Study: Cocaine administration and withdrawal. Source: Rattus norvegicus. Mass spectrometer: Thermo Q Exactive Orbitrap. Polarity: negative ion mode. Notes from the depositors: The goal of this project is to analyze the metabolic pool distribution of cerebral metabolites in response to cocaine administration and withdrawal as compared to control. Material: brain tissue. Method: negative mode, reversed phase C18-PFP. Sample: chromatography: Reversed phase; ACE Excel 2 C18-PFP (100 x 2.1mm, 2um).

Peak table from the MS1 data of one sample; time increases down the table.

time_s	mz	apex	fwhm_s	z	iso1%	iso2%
346	710.7	3.2e4	2	1	48	-
346	997.5	2.3e4	3	1	44	-
346	687.5	2.1e4	3	-	-	-
346	712.3	1.4e4	3	-	-	-
346	497.4	1.4e4	2	-	-	-
346	574.6	1.4e4	3	-	-	-
346	682.9	1.2e4	3	1	65	-
346	895.7	7.6e3	5	-	-	-
346	526.6	7.3e3	5	-	-	-
346	152.1	6.9e3	3	-	-	-
346	615.4	6.8e3	3	-	-	-
346	528.3	6.0e3	3	-	-	-
346	879.9	5.7e3	3	-	-	-
346	534.5	5.1e4	8	-	-	-
346	496.4	2.6e4	2	-	-	-
346	973.1	1.6e4	2	-	-	-
346	684.7	1.6e4	4	-	-	-
346	680.5	1.2e4	2	-	-	-
346	542.2	1.2e4	6	-	-	-
346	115.0	1.1e4	11	-	-	-
346	396.4	1.0e4	3	-	-	-
346	909.7	1.0e4	5	-	-	-
346	482.4	9.8e3	3	-	-	-
346	644.2	9.3e3	5	-	-	-
346	474.3	6.4e3	3	-	-	-
346	801.9	5.8e3	4	-	-	-
347	797.2	5.1e4	6	-	-	-
347	466.4	4.9e4	2	1	39	-
347	550.2	3.8e4	2	1	38	-
347	814.0	3.0e4	2	1	24	-
347	636.9	3.0e4	5	-	-	-
347	564.7	2.8e4	5	-	-	-
347	517.5	2.6e4	4	-	-	-
347	273.2	2.2e4	2	-	-	-
347	918.0	2.1e4	2	-	-	-
347	693.3	2.1e4	3	-	-	-
347	686.7	2.0e4	5	-	-	-
347	667.6	1.5e4	3	-	-	-
347	720.7	1.4e4	3	-	-	-
347	809.4	1.3e4	4	-	-	-
347	383.4	1.3e4	3	-	-	-
347	916.3	1.2e4	5	-	-	-
347	678.0	1.2e4	3	-	-	-
347	527.4	1.0e4	2	-	-	-
347	963.6	8.3e3	4	-	-	-
347	676.5	8.0e3	3	-	-	-
347	671.4	7.9e3	4	-	-	-
347	740.9	7.7e3	2	-	-	-
347	137.1	5.9e3	3	-	-	-
347	601.9	4.1e4	3	-	-	-
347	554.2	3.5e4	3	-	-	-
347	564.1	3.4e4	2	-	-	-
347	894.1	3.2e4	2	1	58	-
347	296.3	2.9e4	2	-	-	-
347	387.1	2.7e4	1	-	-	-
347	565.4	2.6e4	2	-	-	-
347	689.7	2.4e4	3	1	49	-
347	305.4	2.3e4	2	-	-	-
347	400.1	2.1e4	2	-	-	-
347	925.4	2.0e4	3	-	-	-
347	556.2	1.9e4	3	-	-	-
347	686.2	1.8e4	7	-	-	-
347	325.4	1.8e4	5	-	-	-
347	795.0	1.6e4	3	-	-	-
347	398.1	1.5e4	5	-	-	-
347	683.4	1.3e4	1	-	-	-
347	307.2	1.3e4	2	-	-	-
347	272.4	1.1e4	2	-	-	-
347	682.4	1.1e4	6	-	-	-
347	402.3	1.0e4	2	-	-	-
347	472.4	1.0e4	3	-	-	-
347	626.0	1.0e4	5	-	-	-
347	464.6	7.0e3	2	-	-	-
348	405.3	5.4e4	1	-	-	-
348	404.4	4.4e4	2	-	-	-
348	324.5	3.7e4	4	-	-	-
348	329.2	3.3e4	2	-	-	-
348	373.8	3.3e4	1	-	-	-
348	928.2	3.1e4	2	1	91	-
348	926.4	3.1e4	1	1	92	-
348	271.2	2.9e4	3	-	-	-
348	460.4	2.0e4	4	-	-	-
348	810.5	1.8e4	2	-	-	-
348	684.4	1.7e4	1	-	-	-
348	685.7	1.6e4	5	-	-	-
348	357.1	1.5e4	2	-	-	-
348	806.8	1.5e4	4	-	-	-
348	219.2	1.5e4	5	-	-	-
348	243.2	1.4e4	2	-	-	-
348	356.0	1.4e4	5	-	-	-
348	233.3	1.4e4	3	-	-	-
348	778.2	1.4e4	6	-	-	-
348	343.3	1.3e4	2	-	-	-
348	189.1	1.2e4	2	-	-	-
348	199.1	1.2e4	3	-	-	-
348	440.4	1.0e4	2	-	-	-
348	337.5	1.0e4	4	-	-	-
348	610.1	9.4e3	2	-	-	-
348	436.0	8.6e3	4	-	-	-
348	999.5	7.2e3	3	-	-	-
